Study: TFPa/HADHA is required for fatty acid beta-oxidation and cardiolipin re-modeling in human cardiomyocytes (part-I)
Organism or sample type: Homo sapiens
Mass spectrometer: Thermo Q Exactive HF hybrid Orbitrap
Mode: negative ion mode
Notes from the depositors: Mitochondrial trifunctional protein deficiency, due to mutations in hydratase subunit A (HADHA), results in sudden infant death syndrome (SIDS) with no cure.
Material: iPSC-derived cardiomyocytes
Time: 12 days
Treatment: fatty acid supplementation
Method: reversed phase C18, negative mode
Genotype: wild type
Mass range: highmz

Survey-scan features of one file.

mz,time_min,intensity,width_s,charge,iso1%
1652.141,4.88,6.8e4,2,-,-
1544.083,4.88,5.5e4,2,1,63
1716.143,4.88,5.0e4,2,1,84
1538.131,4.88,3.6e4,2,1,74
1700.101,4.88,2.9e4,2,1,86
1508.082,4.88,2.8e4,2,1,95
1703.130,4.89,6.9e4,2,-,-
1666.125,4.89,5.1e4,2,1,125
1945.899,4.89,4.4e4,4,-,-
1653.117,4.89,3.7e4,2,-,-
1524.104,4.89,3.0e4,3,-,-
1997.916,4.89,2.0e4,2,1,22
1753.136,4.89,1.8e4,2,1,87
1920.387,4.89,1.4e4,5,-,-
1933.388,4.89,2.7e4,4,-,-
1525.084,4.89,2.3e4,1,1,92
1285.815,4.89,1.8e4,3,1,90
1566.154,4.89,1.7e4,1,1,109
1513.044,4.89,1.3e4,2,1,79
1602.118,4.90,8.7e4,2,1,50
1971.905,4.90,6.6e4,3,1,60
1972.408,4.90,5.3e4,2,1,40
1555.094,4.90,5.0e4,2,1,57
1708.157,4.90,4.1e4,2,1,60
1520.079,4.90,3.8e4,3,-,-
1482.066,4.90,3.8e4,5,-,-
1516.146,4.90,3.0e4,2,1,88
1446.063,4.90,2.9e4,5,-,-
1616.103,4.90,2.9e4,1,1,103
1631.129,4.90,2.6e4,3,1,67
1742.155,4.90,2.1e4,2,1,90
1480.070,4.90,1.7e4,3,-,-
1606.130,4.90,1.5e4,5,-,-
1998.414,4.90,1.5e4,1,-,-
1405.026,4.90,1.4e4,2,1,68
1946.901,4.90,8.4e4,2,1,47
1946.397,4.90,8.0e4,2,1,71
1693.144,4.90,7.3e4,2,1,69
1985.415,4.90,4.5e4,2,1,27
1985.914,4.90,2.9e4,2,-,-
1580.127,4.90,2.4e4,4,1,78
1710.131,4.90,1.8e4,1,1,56
1295.820,4.90,1.3e4,2,-,-
1432.044,4.91,3.4e4,5,1,44
1447.066,4.91,3.0e4,6,1,44
1920.892,4.91,2.2e4,5,2,219
1466.060,4.92,1.3e4,2,1,96
1438.072,4.92,1.9e4,1,1,89
1579.144,4.92,7.2e4,2,-,-
1519.154,4.93,3.1e4,4,-,-
1732.123,4.93,2.4e4,3,1,94
1575.331,4.93,2.3e4,1,-,-
1575.385,4.93,2.9e4,2,1,43
1430.033,4.93,2.2e4,4,-,-
1933.897,4.93,7.9e4,3,2,213
1921.894,4.93,5.5e4,4,-,-
1922.393,4.93,5.3e4,5,-,-
1274.006,4.93,4.8e4,1,1,66
1573.894,4.93,3.2e4,2,2,102
1718.111,4.93,1.9e4,3,-,-
1352.906,4.93,1.8e4,1,-,-
1520.154,4.94,1.8e4,3,-,-
1429.025,4.94,3.0e4,5,-,-
1535.168,4.95,4.6e4,2,1,31
1431.042,4.95,3.8e4,5,-,-
1413.001,4.95,1.9e4,2,1,82
1793.232,4.95,1.6e4,2,-,-
1455.096,4.95,2.8e4,2,1,82
1888.894,4.95,2.0e4,2,2,116
1530.610,4.95,1.9e4,2,-,-
1399.940,4.96,3.2e4,2,2,189
1285.030,4.96,7.0e4,2,1,73
1299.778,4.96,6.0e4,4,1,75
1520.074,4.96,4.5e4,4,1,91
1778.719,4.96,2.9e4,2,2,111
1506.124,4.96,2.3e4,2,-,-
1652.174,4.96,1.6e4,6,-,-
1628.102,4.97,5.5e4,2,1,106
1922.903,4.97,5.5e4,2,1,44
1923.398,4.97,3.1e4,2,-,-
1466.120,4.97,2.8e4,2,1,110
1993.276,4.97,2.6e4,1,1,117
1566.064,4.97,2.0e4,1,-,-
1289.749,4.97,2.0e4,2,1,67
1365.937,4.97,1.7e4,3,-,-
1320.885,4.97,1.6e4,1,-,-
1247.799,4.97,1.6e4,4,-,-
1551.037,4.98,5.4e4,1,-,-
1592.099,4.98,4.8e4,3,1,70
1668.136,4.98,3.1e4,2,1,84
1273.875,4.98,1.8e4,4,1,123
1499.847,4.98,7.3e4,2,1,94
1532.088,4.98,6.7e4,3,-,-
1511.019,4.98,5.3e4,2,1,128
1362.937,4.98,4.7e4,4,1,80
1396.072,4.98,4.5e4,2,1,74
1450.023,4.98,4.5e4,3,1,77
1397.997,4.98,3.8e4,2,1,68
1640.127,4.98,3.5e4,2,1,117
1682.154,4.98,3.2e4,4,1,106
